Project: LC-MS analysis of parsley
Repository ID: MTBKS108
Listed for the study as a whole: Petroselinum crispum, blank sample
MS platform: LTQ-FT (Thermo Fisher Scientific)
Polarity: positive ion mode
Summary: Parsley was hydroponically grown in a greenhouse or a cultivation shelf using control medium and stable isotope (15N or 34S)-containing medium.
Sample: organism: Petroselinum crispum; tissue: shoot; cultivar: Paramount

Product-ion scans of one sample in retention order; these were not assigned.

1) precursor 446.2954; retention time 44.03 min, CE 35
429.1328   100

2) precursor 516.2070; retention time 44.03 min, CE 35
232.9717   2; 280.9424   3; 299.2308   8; 308.9877   2; 317.0499   10; 334.9381   26; 386.0776   3; 480.4720   4; 481.1706   25; 497.7852   4; 498.7748   100

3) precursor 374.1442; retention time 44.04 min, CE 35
126.9792   26; 145.0387   2; 149.0040   3; 157.0849   3; 171.1407   4; 175.1006   4; 188.9430   2; 195.0254   7; 199.0796   8; 212.9135   2; 217.0555   19; 230.2596   3; 231.0087   16; 234.9481   8; 248.0416   8; 249.0435   14; 266.1274   8; 302.9784   12; 320.1179   3; 320.8546   48; 338.8593   100

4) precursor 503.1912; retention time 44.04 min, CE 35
161.1138   10; 175.1308   6; 179.0905   3; 191.1009   2; 208.9913   2; 217.0561   4; 279.1071   4; 291.1647   10; 305.2515   2; 309.3090   4; 311.0867   35; 323.0941   100; 341.1219   23; 371.0590   2; 459.2624   4; 467.2035   3; 484.2978   4; 485.1964   24

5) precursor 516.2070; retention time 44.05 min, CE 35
281.0799   3; 299.0388   10; 309.1888   5; 316.8315   11; 333.7781   3; 334.9317   23; 369.1443   2; 480.4247   3; 481.1000   27; 497.5312   5; 498.1519   8; 498.8206   100

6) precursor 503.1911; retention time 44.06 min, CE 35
161.0041   9; 174.9759   6; 179.1097   4; 187.1246   6; 191.0992   3; 217.1015   2; 291.1426   8; 309.2870   4; 311.1656   42; 323.0948   100; 335.2606   3; 341.0609   26; 459.3030   4; 466.9201   4; 484.4049   3; 485.2183   17

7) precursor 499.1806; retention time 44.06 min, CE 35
209.1591   3; 271.2635   3; 281.8765   4; 303.0604   2; 331.0881   3; 334.9822   2; 336.0271   3; 338.1108   5; 342.1811   2; 399.2643   3; 437.1810   5; 441.0663   5; 446.1062   2; 447.1355   3; 454.2221   5; 456.2696   14; 464.2917   21; 471.1291   3; 482.2095   100; 483.2720   18

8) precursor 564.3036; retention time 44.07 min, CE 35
190.9445   3; 235.0141   5; 248.9507   5; 278.9476   3; 293.0986   4; 322.9813   3; 335.1451   2; 337.0217   4; 378.9724   3; 469.1111   3; 482.9836   4; 510.3132   9; 510.9600   100; 528.0166   2; 528.9404   5; 546.2197   4; 547.1745   2

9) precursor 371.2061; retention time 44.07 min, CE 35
134.0263   12; 137.9511   10; 146.1085   7; 191.9145   62; 210.2344   40; 229.2745   7; 278.7660   7; 284.1860   12; 284.9816   11; 310.3223   28; 312.3182   16; 326.3802   20; 327.3812   14; 328.2307   14; 342.3234   9; 343.2637   15; 344.2111   12; 345.1299   8; 354.2169   100; 354.9587   40; 357.4380   18; 362.6786   28

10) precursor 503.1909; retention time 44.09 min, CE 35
161.0125   9; 175.0672   8; 217.0947   3; 291.2352   7; 309.2906   4; 311.1437   37; 323.1784   100; 341.0553   24; 459.2352   3; 467.1597   3; 485.1518   26

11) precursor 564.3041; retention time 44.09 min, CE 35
191.0032   3; 234.9889   4; 248.9649   4; 278.9678   3; 293.0108   3; 322.9485   3; 334.9976   3; 336.9253   3; 379.0598   3; 468.8506   2; 483.0044   4; 510.9465   100; 528.9290   3; 546.2727   3

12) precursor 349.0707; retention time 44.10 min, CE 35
245.0345   100

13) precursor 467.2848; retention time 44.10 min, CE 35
201.0844   2; 269.1227   20; 287.1713   22; 301.2846   2; 305.1151   100; 313.2032   11; 423.1811   4; 431.3424   2; 439.2482   4; 449.2238   22

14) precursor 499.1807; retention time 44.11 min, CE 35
171.1039   3; 173.0373   3; 252.0648   4; 282.0398   5; 303.1700   3; 309.3868   3; 317.2797   3; 335.3285   5; 336.2732   7; 350.3933   4; 398.3477   3; 438.7927   5; 440.1570   5; 442.1444   6; 454.3984   8; 456.2793   13; 457.5051   4; 464.2677   34; 482.2176   100; 483.3459   19; 488.7475   3; 491.2356   15

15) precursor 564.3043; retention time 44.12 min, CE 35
190.9941   2; 234.8972   4; 248.9483   4; 278.9263   3; 293.0671   3; 322.9869   2; 335.0455   2; 337.0400   4; 378.9217   3; 468.9181   3; 482.9883   4; 510.9496   100; 528.7385   5; 546.2095   3

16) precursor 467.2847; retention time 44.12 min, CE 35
215.0693   2; 251.1164   4; 269.1290   19; 287.1570   18; 305.1173   100; 313.2168   4; 423.2663   2; 449.3078   11

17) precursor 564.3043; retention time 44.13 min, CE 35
190.9936   2; 235.0045   4; 248.9736   4; 278.9915   2; 293.0844   3; 323.0062   2; 334.9965   2; 337.0150   4; 379.0477   3; 469.0292   4; 483.0685   3; 510.4456   21; 511.0577   100; 511.9296   9; 528.7576   9; 546.2236   4; 547.1079   3

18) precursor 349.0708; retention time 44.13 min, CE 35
244.2432   6; 245.0408   100

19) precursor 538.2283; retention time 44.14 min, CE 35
279.0755   7; 311.1475   37; 323.1152   23; 327.9683   3; 328.7861   15; 340.4183   8; 341.0203   26; 502.0359   14; 502.8564   100; 519.7139   3; 520.4596   5

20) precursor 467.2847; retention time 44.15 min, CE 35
251.2197   5; 269.1477   21; 287.1896   18; 305.0703   100; 449.1491   10

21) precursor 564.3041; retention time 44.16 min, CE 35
191.0757   3; 235.0709   4; 248.9016   4; 293.1033   3; 322.9333   2; 336.9943   3; 378.9273   2; 469.0077   3; 483.0543   3; 510.4627   20; 511.0782   100; 512.0197   13; 528.0818   3; 528.8920   8; 546.1971   4; 547.2812   3

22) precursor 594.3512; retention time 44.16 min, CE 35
190.9322   7; 234.9059   7; 278.8805   7; 322.8985   4; 367.0725   4; 499.1039   7; 512.0915   2; 541.0468   100

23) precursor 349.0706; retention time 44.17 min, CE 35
244.9942   100

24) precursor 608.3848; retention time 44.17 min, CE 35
383.2449   2; 517.2075   26; 590.5810   11; 591.2025   100

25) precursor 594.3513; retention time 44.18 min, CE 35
191.0838   7; 234.9420   8; 278.9914   7; 323.1429   4; 367.0793   4; 499.0895   8; 541.0772   100

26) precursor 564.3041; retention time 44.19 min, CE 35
191.0552   3; 234.9432   3; 249.0072   3; 278.9144   3; 292.9836   3; 322.9260   2; 337.0678   3; 378.8844   3; 469.0000   3; 482.9001   3; 510.4120   12; 511.0234   100; 512.0939   15; 528.8328   9; 546.2291   4

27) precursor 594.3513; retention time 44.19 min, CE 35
190.9731   4; 191.9918   5; 234.7357   5; 235.8377   3; 271.0621   3; 279.0337   6; 279.9816   3; 308.9819   4; 322.9122   3; 368.1238   3; 430.9744   11; 499.2921   3; 500.2392   8; 541.6235   45; 542.2885   100; 577.1959   12

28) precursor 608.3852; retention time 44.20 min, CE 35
473.1208   2; 517.1554   23; 591.1609   100

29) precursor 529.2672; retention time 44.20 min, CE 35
205.0395   17; 329.1134   15; 344.2736   14; 345.3674   7; 347.1279   9; 365.2340   11; 367.2085   26; 371.1646   19; 395.2750   10; 399.1510   8; 407.3146   21; 425.3349   11; 433.1312   8; 443.2366   16; 467.1418   17; 471.4357   28; 474.9910   18; 484.1766   12; 485.1469   68; 501.1887   14; 502.3228   9; 511.1737   100

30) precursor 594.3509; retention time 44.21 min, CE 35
190.9999   7; 235.0552   7; 278.9733   8; 322.9971   4; 367.0436   4; 499.0032   7; 541.0453   100

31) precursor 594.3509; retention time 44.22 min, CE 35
191.0043   6; 192.0609   2; 235.0909   6; 236.0229   4; 278.8307   3; 280.1141   3; 323.8492   6; 368.1434   4; 431.0588   6; 498.9623   4; 500.1221   8; 541.5483   29; 542.1658   100

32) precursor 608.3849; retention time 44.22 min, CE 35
517.1426   20; 554.9814   2; 591.1555   100

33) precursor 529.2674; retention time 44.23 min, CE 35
214.9502   13; 263.1509   15; 265.1363   9; 281.2201   12; 283.1954   14; 317.0767   10; 335.2271   17; 347.2117   14; 365.3190   22; 367.1147   15; 371.2328   11; 397.2336   15; 403.1091   11; 407.3022   22; 432.0015   11; 441.2903   14; 447.9525   10; 463.1318   11; 471.1600   14; 485.1293   92; 502.0427   12; 511.2972   100

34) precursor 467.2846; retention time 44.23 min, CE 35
251.9687   2; 269.0349   8; 270.1058   20; 280.8337   2; 287.2286   8; 288.2255   25; 305.1535   47; 306.0241   100; 374.7799   3; 386.8062   5; 405.2795   3; 415.0227   3; 418.3683   3; 425.3183   4; 433.1750   7; 440.4827   4; 445.8146   4; 450.2896   29

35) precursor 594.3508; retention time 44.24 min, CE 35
190.9444   8; 192.0483   4; 235.0454   5; 236.0579   5; 278.8372   6; 280.0189   6; 323.9700   3; 367.1660   3; 368.1776   2; 412.0294   2; 431.0677   3; 499.3401   3; 500.1147   8; 541.5663   35; 542.2355   100

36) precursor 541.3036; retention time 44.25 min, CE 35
191.0225   25; 234.9591   6; 293.1137   7; 335.3691   7; 361.2915   8; 379.1642   21; 389.2396   15; 393.2299   6; 425.3881   13; 443.1033   6; 447.5106   8; 451.3060   12; 464.2124   5; 481.4079   11; 483.2480   8; 495.2868   9; 497.3369   73; 509.2048   7; 513.3201   8; 514.2101   8; 523.3664   100; 531.6724   9

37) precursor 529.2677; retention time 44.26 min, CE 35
190.8630   10; 205.1389   11; 335.2396   35; 365.1963   9; 367.1638   15; 372.9448   11; 395.3665   12; 407.3315   45; 409.2143   10; 443.2333   24; 448.1481   13; 468.1235   11; 470.4625   18; 471.2663   14; 476.1187   12; 483.0825   18; 485.1802   100; 493.2630   11; 496.3075   11; 499.3763   12; 511.1787   82; 511.9719   12

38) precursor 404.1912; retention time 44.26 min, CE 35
255.0496   20; 290.0525   22; 296.0518   18; 303.1072   22; 313.9583   62; 314.9741   25; 316.1410   100; 317.0954   49; 318.0623   90; 332.1361   40; 333.1100   19; 333.8824   27; 336.0596   22; 337.8428   32; 341.3608   44; 358.0454   19; 359.9474   51; 362.3103   32; 373.7957   45; 375.1451   26; 377.3716   33; 381.1421   24

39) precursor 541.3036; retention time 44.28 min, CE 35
191.0228   7; 209.0389   4; 269.2493   4; 279.0760   7; 293.2352   5; 304.8987   9; 359.0716   4; 361.0626   8; 365.3619   4; 428.2327   4; 451.0372   5; 481.1970   13; 497.3522   29; 498.5805   5; 499.3851   5; 504.8577   5; 512.2487   7; 513.3543   12; 521.3699   4; 523.2309   100; 524.4927   7; 533.0580   4

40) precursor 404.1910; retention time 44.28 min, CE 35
168.0218   18; 193.9650   20; 196.2533   19; 222.2302   16; 262.0697   24; 279.1778   27; 300.3653   31; 314.8104   71; 316.1185   78; 319.0881   61; 331.8727   28; 334.3525   17; 348.2792   31; 359.3166   58; 360.1751   45; 369.2816   19; 371.9536   19; 376.3385   41; 377.9422   18; 385.4402   100; 386.7250   63; 390.1245   36

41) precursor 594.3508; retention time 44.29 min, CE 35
191.0778   3; 193.0901   2; 234.9127   2; 236.0121   2; 237.0009   4; 278.9031   4; 280.9333   3; 324.1025   2; 325.0987   3; 369.1741   3; 501.0718   10; 541.0771   5; 542.4866   30; 543.1349   100

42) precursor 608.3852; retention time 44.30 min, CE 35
191.0462   6; 271.1503   11; 298.8135   7; 309.3328   9; 361.1525   6; 431.1266   10; 433.7261   8; 443.3300   5; 446.2512   11; 446.9843   9; 471.5347   5; 474.0378   6; 507.3426   5; 517.8344   8; 518.6755   10; 545.2597   6; 550.2357   9; 558.0624   9; 574.0715   23; 577.2075   5; 591.2073   56; 592.2812   100

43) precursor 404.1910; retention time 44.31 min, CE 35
234.0809   23; 264.2709   13; 292.2838   10; 315.2106   29; 316.1094   100; 317.2261   29; 318.9344   10; 330.2130   9; 334.3402   9; 334.9421   30; 336.7563   12; 346.2172   13; 351.3126   17; 358.0917   23; 360.2332   9; 368.3581   22; 377.3456   11; 386.2574   71; 388.1145   18; 389.0409   16; 390.2204   14; 395.3364   20

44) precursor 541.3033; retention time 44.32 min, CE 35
234.8607   6; 272.1165   5; 333.3530   7; 335.1905   18; 353.2151   9; 365.3063   5; 371.3101   4; 375.2446   10; 378.2216   5; 403.4016   5; 410.8592   6; 417.0540   4; 423.0703   4; 469.2901   12; 476.1619   8; 481.1873   19; 497.2637   32; 499.2509   4; 505.3918   5; 511.1733   9; 523.2961   100; 524.3174   8

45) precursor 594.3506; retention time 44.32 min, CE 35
191.0553   2; 192.0601   2; 192.9823   2; 235.0740   3; 236.2079   2; 279.0077   3; 281.0206   3; 324.9561   2; 369.1356   2; 501.0861   7; 541.3803   4; 542.3829   11; 543.1495   100

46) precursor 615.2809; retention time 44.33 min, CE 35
283.1002   2; 367.1653   3; 397.4091   2; 439.3485   9; 453.2209   14; 571.2957   8; 596.7444   8; 597.3837   100

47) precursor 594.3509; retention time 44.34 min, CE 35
190.9531   3; 192.0176   2; 193.0439   4; 234.8532   4; 235.9303   2; 237.0423   5; 278.8239   3; 279.8942   3; 280.9357   4; 324.9987   3; 369.0955   2; 500.4185   3; 501.1756   8; 540.9998   5; 542.5010   30; 543.1688   100

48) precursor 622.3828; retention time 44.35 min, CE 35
191.0012   24; 235.0219   22; 278.8899   18; 323.0406   9; 367.0008   8; 410.9761   3; 498.4907   3; 499.1262   11; 541.0831   100; 604.3386   4

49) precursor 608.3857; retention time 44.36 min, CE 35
235.8416   3; 271.1581   18; 276.9332   3; 278.8333   2; 280.1447   3; 427.2411   3; 435.7987   3; 443.9691   3; 449.1799   2; 479.0179   6; 499.8311   8; 518.2018   12; 528.5598   2; 537.2410   2; 549.3334   3; 555.6917   3; 573.4171   6; 579.2881   8; 591.2022   30; 592.1780   100

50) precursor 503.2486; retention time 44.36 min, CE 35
160.9435   9; 227.1805   4; 309.2061   5; 311.1749   18; 323.1616   26; 339.1422   6; 340.3253   7; 341.0345   12; 371.2701   7; 425.0672   5; 441.3862   11; 443.3886   9; 455.3026   7; 457.0692   16; 459.2469   31; 467.0901   18; 468.2368   18; 469.6637   4; 485.2268   100; 486.1074   12; 488.1767   6; 494.2411   4

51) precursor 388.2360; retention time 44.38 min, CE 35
150.9654   19; 168.0486   13; 221.0052   15; 268.3112   12; 286.3169   25; 287.2241   19; 315.2118   32; 315.8598   35; 326.2555   38; 327.2426   17; 342.4242   35; 344.0698   78; 352.8247   100; 357.3880   41; 361.2635   24; 369.7534   20; 370.4496   18; 371.2073   73; 373.1654   54; 374.4258   35; 379.3950   32

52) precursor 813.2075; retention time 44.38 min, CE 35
271.0467   38; 313.1996   5; 403.1526   3; 433.0503   2; 519.0427   37; 591.1335   2; 609.1757   7; 627.1243   8; 645.0522   30; 651.0491   29; 663.1731   74; 681.1476   36; 741.1226   2; 759.0668   9; 777.1959   16; 795.1457   100

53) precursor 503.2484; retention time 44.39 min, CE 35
153.2027   5; 173.1926   3; 255.1877   5; 287.2374   3; 309.2837   7; 311.2114   15; 323.1449   34; 335.0754   4; 339.2541   6; 341.1285   14; 370.8544   10; 397.0899   6; 412.6570   5; 443.3327   6; 457.1508   6; 459.1586   10; 467.3154   9; 468.3391   17; 475.3780   6; 485.2228   100; 486.2760   9; 494.0575   5

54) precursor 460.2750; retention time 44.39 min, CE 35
147.0545   6; 191.0733   6; 234.9320   9; 279.0026   7; 323.0615   7; 341.1879   3; 367.0616   2; 396.9041   16; 443.1728   100

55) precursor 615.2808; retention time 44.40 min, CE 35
289.2460   5; 395.3225   3; 435.2971   4; 439.2838   18; 453.0504   14; 465.3634   4; 571.2911   17; 597.2867   100; 598.1662   2

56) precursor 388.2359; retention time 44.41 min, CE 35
174.1604   7; 186.9308   5; 208.2663   8; 297.1437   4; 305.3467   3; 315.0626   10; 316.6642   17; 325.2991   9; 342.2263   6; 344.1732   4; 350.7944   28; 352.2002   16; 353.0594   100; 360.2312   9; 361.1605   10; 370.2703   23; 370.9907   8; 374.2233   6; 379.2136   9

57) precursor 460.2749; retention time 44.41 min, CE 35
147.0624   5; 191.0284   6; 235.0071   10; 279.0794   6; 323.0204   8; 341.1934   3; 367.2347   3; 396.3112   2; 397.0882   12; 443.1169   100

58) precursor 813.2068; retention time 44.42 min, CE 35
271.0639   60; 313.1314   4; 403.1809   4; 433.1650   6; 501.1918   2; 519.0952   82; 565.1898   4; 609.1592   5; 627.0994   13; 645.1823   39; 651.1110   60; 663.1119   93; 681.1887   41; 759.1693   4; 777.0941   14; 795.1240   100

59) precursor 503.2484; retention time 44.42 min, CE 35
175.0450   4; 177.0278   8; 209.0432   8; 255.1168   8; 291.1619   10; 309.2524   20; 310.9693   14; 323.1682   56; 325.0465   6; 332.1152   5; 341.3544   16; 371.1718   17; 443.6577   5; 455.4278   6; 457.2353   11; 459.2528   12; 467.1097   15; 468.1683   14; 475.4301   8; 485.1857   100; 486.1307   10; 487.8774   6

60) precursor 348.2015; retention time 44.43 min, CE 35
244.1012   100; 312.2878   3; 329.2946   3; 330.2854   5

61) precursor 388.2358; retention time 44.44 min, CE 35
352.9840   100

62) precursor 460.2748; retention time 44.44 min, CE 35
147.0421   7; 190.9280   5; 234.9935   9; 279.1008   6; 322.9875   7; 341.1309   2; 367.1631   2; 396.9204   15; 443.0889   100

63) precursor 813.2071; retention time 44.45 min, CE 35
271.0393   59; 313.2334   4; 403.1504   8; 433.1677   5; 519.1801   100; 564.9512   3; 627.1627   7; 645.1533   21; 651.0630   71; 663.1559   49; 681.1022   27; 759.2794   4; 777.2840   7; 794.4488   3; 795.1855   60
